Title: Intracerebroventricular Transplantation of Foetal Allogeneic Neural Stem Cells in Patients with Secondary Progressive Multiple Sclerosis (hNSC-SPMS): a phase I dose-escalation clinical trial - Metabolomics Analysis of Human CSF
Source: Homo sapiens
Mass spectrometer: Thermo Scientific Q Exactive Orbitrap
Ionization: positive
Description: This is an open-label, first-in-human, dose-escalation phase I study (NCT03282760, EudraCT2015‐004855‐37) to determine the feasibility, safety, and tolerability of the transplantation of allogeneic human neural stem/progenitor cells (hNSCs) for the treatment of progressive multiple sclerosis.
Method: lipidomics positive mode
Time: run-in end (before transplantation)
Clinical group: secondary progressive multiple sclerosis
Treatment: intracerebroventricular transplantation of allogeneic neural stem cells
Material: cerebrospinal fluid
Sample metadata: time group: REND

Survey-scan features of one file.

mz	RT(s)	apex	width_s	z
376.317	131	2.4e5	9	-
610.238	131	2.1e5	7	-
339.039	131	1.4e5	12	-
269.978	131	1.3e5	10	-
563.165	131	1.2e5	6	-
619.140	131	1.1e5	7	-
270.975	131	8.9e4	23	-
248.986	131	8.5e4	9	-
327.057	131	8.2e4	7	-
133.013	131	7.7e4	6	-
286.989	131	6.6e4	9	-
269.247	131	5.9e4	10	-
270.068	131	5.2e4	9	-
475.003	132	2.9e5	9	-
370.898	132	2.7e5	10	-
412.388	132	2.4e5	9	-
491.035	132	1.6e5	9	-
553.805	132	1.6e5	7	-
507.065	132	1.6e5	9	-
429.252	132	1.5e5	9	-
267.998	132	1.2e5	11	-
572.149	132	1.2e5	9	-
598.115	132	7.3e4	14	-
265.252	133	2.1e5	10	-
435.257	133	1.0e5	11	-
730.244	134	1.8e5	5	-
485.273	134	6.5e4	20	-
644.188	135	2.2e5	6	-
489.055	135	9.8e4	15	-
673.115	135	6.1e4	5	-
238.078	137	2.6e5	6	-
181.071	137	2.1e5	6	-
239.076	137	1.9e5	6	-
522.205	137	1.6e5	7	-
545.080	137	1.5e5	7	-
163.060	137	1.4e5	5	-
515.102	137	1.4e5	4	-
360.324	138	1.8e5	5	-
374.080	138	1.4e5	10	-
375.077	138	1.1e5	10	-
852.230	138	1.0e5	5	-
521.117	138	1.0e5	7	-
711.145	139	1.2e5	6	-
283.263	139	5.3e4	25	-
326.965	140	2.9e5	7	1
605.177	140	2.9e5	9	-
561.098	140	2.6e5	6	1
488.167	140	2.3e5	5	-
695.094	140	2.3e5	11	1
683.235	140	2.2e5	5	-
947.234	140	2.2e5	7	1
382.044	140	2.2e5	9	-
357.050	140	2.0e5	14	-
606.180	140	2.0e5	7	-
344.976	140	1.9e5	7	-
475.185	140	1.8e5	6	-
433.048	140	1.7e5	7	-
567.117	140	1.6e5	6	-
491.125	140	1.6e5	9	-
627.162	140	1.5e5	5	-
607.175	140	1.4e5	7	-
655.102	140	1.2e5	10	-
324.986	140	1.2e5	10	-
361.007	140	1.1e5	10	-
597.115	140	1.1e5	14	-
419.085	140	1.0e5	10	-
450.096	140	1.0e5	7	-
449.080	140	5.4e4	9	-
415.341	142	1.0e5	9	-
655.132	143	2.6e5	7	1
628.629	143	2.2e5	6	1
698.273	143	1.2e5	9	1
627.746	143	1.1e5	10	1
334.310	143	1.0e5	9	-
221.084	143	6.3e4	7	-
249.058	143	6.0e4	9	-
285.298	144	1.3e5	15	-
408.117	145	6.3e4	34	-
718.208	147	1.2e5	5	-
381.297	148	1.9e5	7	-
341.305	148	8.7e4	19	-
210.106	148	3.7e4	24	-
589.121	149	1.4e5	4	-
582.207	149	9.5e4	8	1
619.097	149	6.1e4	7	-
598.114	149	5.8e4	8	-
596.223	150	1.6e5	8	1
507.157	150	1.6e5	8	1
447.347	150	1.4e5	10	1
757.255	150	1.3e5	6	-
319.300	150	7.9e4	6	-
575.105	150	7.8e4	9	-
173.129	150	5.5e4	70	-
562.128	150	4.5e4	7	-
524.134	150	4.1e4	6	-
475.003	152	3.1e5	6	1
651.102	152	2.0e5	5	1
507.066	152	1.8e5	6	1
491.035	152	1.6e5	6	-
579.196	152	1.5e5	9	1
